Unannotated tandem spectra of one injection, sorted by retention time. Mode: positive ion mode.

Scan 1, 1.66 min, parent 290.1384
| ProductMz | RA (%) |
| --- | --- |
| 92.0577 | 15 |
| 120.0807 | 19 |
| 130.0885 | 19 |
| 132.0488 | 14 |
| 160.9887 | 16 |
| 172.0788 | 20 |
| 177.1018 | 20 |
| 202.0874 | 51 |
| 211.9577 | 19 |
| 212.0680 | 16 |
| 230.1205 | 43 |
| 251.0641 | 23 |
| 260.1221 | 15 |
| 272.1320 | 34 |
| 281.0985 | 20 |
| 282.0814 | 24 |
| 285.0112 | 19 |
| 290.1353 | 100 |

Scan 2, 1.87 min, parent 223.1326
| ProductMz | RA (%) |
| --- | --- |
| 81.0690 | 23 |
| 105.0716 | 28 |
| 113.0226 | 27 |
| 119.0846 | 20 |
| 121.0657 | 14 |
| 123.0439 | 17 |
| 123.1163 | 18 |
| 137.0611 | 22 |
| 149.0598 | 94 |
| 159.1170 | 45 |
| 161.1300 | 13 |
| 163.1100 | 16 |
| 167.0713 | 100 |
| 172.0877 | 15 |
| 187.1096 | 25 |
| 196.9954 | 13 |
| 205.1213 | 53 |
| 223.1299 | 61 |

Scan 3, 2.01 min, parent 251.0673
| ProductMz | RA (%) |
| --- | --- |
| 120.0793 | 45 |
| 146.0585 | 21 |
| 166.0866 | 8 |
| 188.0699 | 17 |
| 206.0806 | 100 |
| 207.0823 | 12 |
| 234.0764 | 9 |
| 234.9538 | 5 |

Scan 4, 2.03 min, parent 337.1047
| ProductMz | RA (%) |
| --- | --- |
| 132.0876 | 6 |
| 134.0055 | 9 |
| 145.0694 | 7 |
| 153.0906 | 7 |
| 161.0679 | 5 |
| 165.1007 | 8 |
| 177.0901 | 8 |
| 188.9939 | 8 |
| 195.0992 | 11 |
| 197.0131 | 5 |
| 205.0231 | 6 |
| 229.0837 | 5 |
| 231.0613 | 5 |
| 268.0126 | 6 |
| 311.9633 | 6 |
| 312.9290 | 6 |
| 326.0493 | 7 |
| 337.1038 | 100 |

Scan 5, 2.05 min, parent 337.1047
| ProductMz | RA (%) |
| --- | --- |
| 111.0808 | 6 |
| 121.0627 | 6 |
| 127.0379 | 8 |
| 137.0946 | 8 |
| 145.0505 | 8 |
| 147.0852 | 9 |
| 151.0760 | 10 |
| 153.0913 | 21 |
| 154.0949 | 6 |
| 159.0794 | 8 |
| 177.0870 | 13 |
| 195.1030 | 23 |
| 196.1077 | 8 |
| 213.1192 | 6 |
| 299.1074 | 13 |
| 312.9238 | 6 |
| 317.1287 | 8 |
| 337.1042 | 100 |

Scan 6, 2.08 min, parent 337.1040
| ProductMz | RA (%) |
| --- | --- |
| 121.0967 | 10 |
| 177.0047 | 17 |
| 177.0537 | 6 |
| 177.0930 | 8 |
| 183.0765 | 7 |
| 184.1031 | 7 |
| 191.0460 | 9 |
| 195.1010 | 14 |
| 207.0693 | 7 |
| 243.0815 | 8 |
| 276.0637 | 7 |
| 281.1086 | 9 |
| 294.9218 | 13 |
| 295.9235 | 7 |
| 303.0991 | 7 |
| 305.0805 | 9 |
| 317.9306 | 7 |
| 337.1001 | 100 |

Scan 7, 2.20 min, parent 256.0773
| ProductMz | RA (%) |
| --- | --- |
| 145.1032 | 19 |
| 147.1194 | 88 |
| 149.0076 | 28 |
| 156.0923 | 21 |
| 158.9991 | 34 |
| 161.0548 | 20 |
| 177.0070 | 56 |
| 189.1269 | 62 |
| 202.9802 | 37 |
| 207.1369 | 100 |
| 207.2392 | 20 |
| 219.0178 | 24 |
| 220.9919 | 31 |
| 229.0490 | 35 |
| 234.9471 | 24 |
| 237.0886 | 21 |
| 244.9947 | 37 |
| 256.0804 | 58 |

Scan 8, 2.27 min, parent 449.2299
| ProductMz | RA (%) |
| --- | --- |
| 97.0290 | 7 |
| 117.0353 | 5 |
| 137.0952 | 7 |
| 138.0495 | 5 |
| 160.0766 | 22 |
| 165.0883 | 13 |
| 174.0544 | 7 |
| 175.1154 | 6 |
| 177.1261 | 5 |
| 214.1197 | 7 |
| 273.0289 | 5 |
| 282.0917 | 5 |
| 287.0572 | 8 |
| 289.1879 | 5 |
| 357.1588 | 5 |
| 429.1772 | 7 |
| 447.1319 | 9 |
| 449.2271 | 100 |

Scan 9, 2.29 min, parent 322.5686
| ProductMz | RA (%) |
| --- | --- |
| 85.0286 | 20 |
| 98.9762 | 17 |
| 128.9877 | 13 |
| 158.0607 | 14 |
| 203.0253 | 14 |
| 210.0654 | 13 |
| 218.0388 | 22 |
| 271.0571 | 16 |
| 281.0750 | 18 |
| 283.0529 | 26 |
| 293.0508 | 24 |
| 297.0714 | 15 |
| 302.0596 | 25 |
| 311.0592 | 70 |
| 312.0587 | 19 |
| 313.0688 | 41 |
| 320.0343 | 13 |
| 320.0662 | 100 |

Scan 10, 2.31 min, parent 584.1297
| ProductMz | RA (%) |
| --- | --- |
| 283.0612 | 13 |
| 313.0686 | 48 |
| 369.0277 | 13 |
| 387.0411 | 26 |
| 388.0500 | 9 |
| 397.0932 | 13 |
| 405.0499 | 19 |
| 415.1053 | 12 |
| 417.0469 | 8 |
| 433.1171 | 10 |
| 437.0837 | 12 |
| 455.0950 | 16 |
| 467.0897 | 8 |
| 489.0814 | 10 |
| 518.1351 | 12 |
| 565.1454 | 10 |
| 565.1757 | 10 |
| 584.1301 | 100 |

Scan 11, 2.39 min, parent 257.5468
| ProductMz | RA (%) |
| --- | --- |
| 85.0303 | 21 |
| 116.9852 | 34 |
| 177.0138 | 32 |
| 190.0127 | 24 |
| 201.0267 | 27 |
| 201.9190 | 19 |
| 203.0422 | 23 |
| 205.0477 | 46 |
| 217.0489 | 99 |
| 218.0326 | 39 |
| 227.0650 | 46 |
| 229.0490 | 100 |
| 234.9565 | 56 |
| 237.0936 | 47 |
| 242.0952 | 22 |
| 247.1000 | 20 |
| 252.9424 | 27 |
| 254.0470 | 44 |

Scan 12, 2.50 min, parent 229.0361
| ProductMz | RA (%) |
| --- | --- |
| 121.0339 | 24 |
| 128.0598 | 20 |
| 135.1164 | 23 |
| 145.0704 | 16 |
| 153.0690 | 19 |
| 159.0469 | 58 |
| 165.0728 | 32 |
| 175.0382 | 100 |
| 176.0432 | 45 |
| 186.0618 | 27 |
| 187.0394 | 56 |
| 187.0733 | 27 |
| 199.0397 | 19 |
| 201.0572 | 21 |
| 213.0558 | 46 |
| 219.0235 | 17 |
| 220.0282 | 21 |
| 229.0372 | 46 |

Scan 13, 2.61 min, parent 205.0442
| ProductMz | RA (%) |
| --- | --- |
| 105.0441 | 10 |
| 105.0697 | 29 |
| 111.0456 | 31 |
| 120.9951 | 10 |
| 124.9889 | 11 |
| 138.0061 | 13 |
| 157.9998 | 12 |
| 158.9993 | 11 |
| 159.1233 | 21 |
| 162.0166 | 32 |
| 165.9681 | 11 |
| 171.0494 | 33 |
| 177.0038 | 16 |
| 178.0590 | 12 |
| 192.0409 | 11 |
| 195.0181 | 12 |
| 200.9444 | 14 |
| 205.0443 | 100 |

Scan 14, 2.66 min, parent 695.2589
| ProductMz | RA (%) |
| --- | --- |
| 243.0539 | 10 |
| 263.0953 | 21 |
| 281.1049 | 51 |
| 282.1109 | 8 |
| 299.1158 | 100 |
| 300.1163 | 11 |
| 317.1273 | 47 |
| 323.1152 | 7 |
| 341.1261 | 18 |
| 367.1104 | 9 |
| 385.1156 | 17 |
| 403.1267 | 14 |
| 471.1154 | 17 |
| 487.2359 | 11 |
| 505.2447 | 18 |
| 523.2563 | 9 |
| 591.2434 | 14 |
| 695.2603 | 18 |

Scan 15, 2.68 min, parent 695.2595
| ProductMz | RA (%) |
| --- | --- |
| 245.0837 | 11 |
| 263.1006 | 17 |
| 281.1044 | 55 |
| 299.1170 | 100 |
| 300.1196 | 15 |
| 317.1258 | 55 |
| 318.1302 | 12 |
| 341.1302 | 18 |
| 367.1067 | 24 |
| 385.1156 | 38 |
| 489.1264 | 16 |
| 505.2470 | 30 |
| 523.2631 | 23 |
| 591.2532 | 14 |
| 592.2496 | 14 |
| 609.2508 | 16 |
| 693.2390 | 17 |
| 695.2582 | 35 |

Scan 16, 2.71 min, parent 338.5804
| ProductMz | RA (%) |
| --- | --- |
| 124.9894 | 18 |
| 152.9980 | 20 |
| 154.0183 | 16 |
| 185.0062 | 20 |
| 213.0911 | 15 |
| 215.0040 | 17 |
| 261.0302 | 16 |
| 266.0866 | 15 |
| 271.0596 | 100 |
| 272.0609 | 32 |
| 306.0852 | 15 |
| 311.0006 | 15 |
| 314.9236 | 17 |
| 318.0656 | 16 |
| 319.0664 | 17 |
| 325.6737 | 17 |
| 328.0856 | 15 |
| 332.6653 | 18 |

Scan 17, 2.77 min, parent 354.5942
| ProductMz | RA (%) |
| --- | --- |
| 85.0283 | 18 |
| 124.9899 | 15 |
| 137.0572 | 21 |
| 145.0309 | 25 |
| 147.0648 | 21 |
| 153.0173 | 40 |
| 176.9980 | 15 |
| 177.0552 | 36 |
| 218.9904 | 18 |
| 237.0209 | 21 |
| 252.0402 | 16 |
| 301.0678 | 33 |
| 303.0897 | 93 |
| 319.0885 | 15 |
| 325.0820 | 36 |
| 334.0800 | 72 |
| 343.0880 | 100 |
| 344.0230 | 18 |

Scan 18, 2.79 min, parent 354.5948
| ProductMz | RA (%) |
| --- | --- |
| 85.0312 | 12 |
| 153.0184 | 58 |
| 154.0170 | 16 |
| 158.9978 | 13 |
| 170.9938 | 17 |
| 177.0328 | 11 |
| 177.0574 | 15 |
| 201.0100 | 15 |
| 219.0172 | 12 |
| 277.0034 | 10 |
| 291.0198 | 11 |
| 303.0867 | 77 |
| 325.0779 | 34 |
| 331.0587 | 11 |
| 334.0795 | 82 |
| 335.0961 | 10 |
| 337.1258 | 10 |
| 343.0876 | 100 |

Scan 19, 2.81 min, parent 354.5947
| ProductMz | RA (%) |
| --- | --- |
| 85.0276 | 17 |
| 153.0193 | 27 |
| 158.9938 | 10 |
| 177.0547 | 32 |
| 179.0331 | 10 |
| 203.0240 | 24 |
| 219.0183 | 10 |
| 237.0261 | 11 |
| 258.0727 | 10 |
| 263.0392 | 9 |
| 301.0731 | 19 |
| 303.0900 | 38 |
| 325.0752 | 81 |
| 325.2957 | 9 |
| 334.0845 | 43 |
| 335.0874 | 13 |
| 341.9792 | 9 |
| 343.0879 | 100 |

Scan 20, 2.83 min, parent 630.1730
| ProductMz | RA (%) |
| --- | --- |
| 129.0536 | 13 |
| 153.0180 | 22 |
| 177.0543 | 21 |
| 207.0656 | 23 |
| 286.0450 | 10 |
| 301.0697 | 34 |
| 302.0763 | 10 |
| 303.0868 | 100 |
| 304.0912 | 11 |
| 331.0994 | 11 |
| 377.0537 | 10 |
| 395.0644 | 11 |
| 449.1431 | 17 |
| 465.1384 | 22 |
| 475.1077 | 9 |
| 476.1241 | 24 |
| 611.2045 | 12 |
| 630.1727 | 66 |

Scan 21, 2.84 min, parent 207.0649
| ProductMz | RA (%) |
| --- | --- |
| 97.0599 | 10 |
| 102.9700 | 11 |
| 119.0493 | 44 |
| 131.0331 | 13 |
| 143.9888 | 13 |
| 147.0490 | 13 |
| 152.0161 | 9 |
| 161.0155 | 11 |
| 164.0469 | 8 |
| 166.0981 | 10 |
| 175.0348 | 25 |
| 176.0216 | 8 |
| 176.0428 | 9 |
| 184.9700 | 13 |
| 200.0398 | 12 |
| 202.9767 | 9 |
| 203.9776 | 11 |
| 207.0681 | 100 |

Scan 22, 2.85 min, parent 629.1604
| ProductMz | RA (%) |
| --- | --- |
| 286.0474 | 10 |
| 301.0713 | 100 |
| 302.0769 | 21 |
| 303.0896 | 11 |
| 331.0975 | 8 |
| 357.0319 | 8 |
| 375.0389 | 20 |
| 376.0415 | 6 |
| 378.0320 | 5 |
| 393.0480 | 17 |
| 463.1256 | 23 |
| 464.1250 | 6 |
| 609.1837 | 26 |
| 610.1799 | 9 |
| 629.1653 | 12 |

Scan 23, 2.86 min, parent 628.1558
| ProductMz | RA (%) |
| --- | --- |
| 258.0522 | 6 |
| 286.0469 | 8 |
| 301.0691 | 100 |
| 302.0746 | 18 |
| 303.0830 | 5 |
| 331.1006 | 6 |
| 357.0287 | 10 |
| 359.2813 | 6 |
| 375.0376 | 16 |
| 379.0312 | 5 |
| 393.0500 | 30 |
| 394.0555 | 7 |
| 463.1244 | 16 |
| 501.0674 | 6 |
| 609.1776 | 15 |
| 610.1789 | 6 |
| 611.1932 | 5 |
| 628.1553 | 23 |

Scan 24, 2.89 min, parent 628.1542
| ProductMz | RA (%) |
| --- | --- |
| 93.0688 | 20 |
| 151.1084 | 36 |
| 167.0753 | 23 |
| 169.1252 | 43 |
| 204.0589 | 21 |
| 287.2506 | 34 |
| 301.0710 | 100 |
| 305.2485 | 64 |
| 306.2477 | 26 |
| 318.0703 | 21 |
| 323.2564 | 24 |
| 341.2720 | 37 |
| 342.2664 | 30 |
| 359.2824 | 24 |
| 360.2904 | 25 |
| 433.1228 | 28 |
| 433.1601 | 21 |
| 466.0942 | 23 |

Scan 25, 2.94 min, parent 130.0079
| ProductMz | RA (%) |
| --- | --- |
| 78.9985 | 88 |
| 97.0074 | 100 |
| 104.0300 | 18 |
| 130.0068 | 38 |

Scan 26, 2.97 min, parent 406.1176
| ProductMz | RA (%) |
| --- | --- |
| 251.0939 | 5 |
| 253.1106 | 5 |
| 260.0525 | 5 |
| 261.0790 | 8 |
| 279.0929 | 33 |
| 280.0913 | 9 |
| 286.2363 | 5 |
| 297.0541 | 5 |
| 297.1019 | 100 |
| 298.1048 | 10 |
| 304.0619 | 4 |
| 315.1054 | 17 |
| 320.1223 | 5 |
| 339.1095 | 9 |
| 372.1045 | 5 |
| 383.0965 | 32 |
| 384.1055 | 8 |
| 395.2150 | 7 |

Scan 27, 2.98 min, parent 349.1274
| ProductMz | RA (%) |
| --- | --- |
| 97.0257 | 14 |
| 98.9752 | 9 |
| 128.9842 | 9 |
| 147.0528 | 11 |
| 151.0703 | 11 |
| 164.0714 | 10 |
| 201.0126 | 9 |
| 219.0171 | 9 |
| 236.0398 | 15 |
| 245.1131 | 16 |
| 283.0549 | 11 |
| 291.1492 | 9 |
| 310.0724 | 11 |
| 319.1568 | 16 |
| 334.0411 | 9 |
| 336.9203 | 9 |
| 338.8998 | 11 |
| 349.1252 | 100 |

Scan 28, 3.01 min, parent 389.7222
| ProductMz | RA (%) |
| --- | --- |
| 86.0987 | 12 |
| 177.0556 | 14 |
| 192.1180 | 13 |
| 207.0607 | 14 |
| 210.0719 | 7 |
| 229.0911 | 8 |
| 256.1433 | 7 |
| 261.0322 | 8 |
| 303.0740 | 7 |
| 305.1339 | 8 |
| 340.2074 | 13 |
| 360.9878 | 9 |
| 369.1217 | 12 |
| 371.4248 | 8 |
| 375.7144 | 13 |
| 376.2280 | 13 |
| 385.1077 | 9 |
| 389.7224 | 100 |

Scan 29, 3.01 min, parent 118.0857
| ProductMz | RA (%) |
| --- | --- |
| 118.0353 | 6 |
| 118.0641 | 11 |
| 118.0864 | 100 |
| 118.1181 | 4 |

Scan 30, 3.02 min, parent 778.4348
| ProductMz | RA (%) |
| --- | --- |
| 169.0947 | 1 |
| 175.0382 | 1 |
| 177.0561 | 1 |
| 207.0653 | 1 |
| 212.1417 | 2 |
| 213.1436 | 1 |
| 237.1340 | 2 |
| 252.1338 | 1 |
| 265.1550 | 1 |
| 335.1935 | 1 |
| 351.2159 | 1 |
| 395.0620 | 1 |
| 733.4127 | 1 |
| 750.4489 | 2 |
| 761.3979 | 2 |
| 762.4106 | 2 |
| 774.7950 | 1 |
| 778.4373 | 100 |

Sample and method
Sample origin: Citrus sinensis
MS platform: maXis 4G
Preparation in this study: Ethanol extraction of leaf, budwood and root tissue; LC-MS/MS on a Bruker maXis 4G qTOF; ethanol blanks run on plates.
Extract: ethanol
Study: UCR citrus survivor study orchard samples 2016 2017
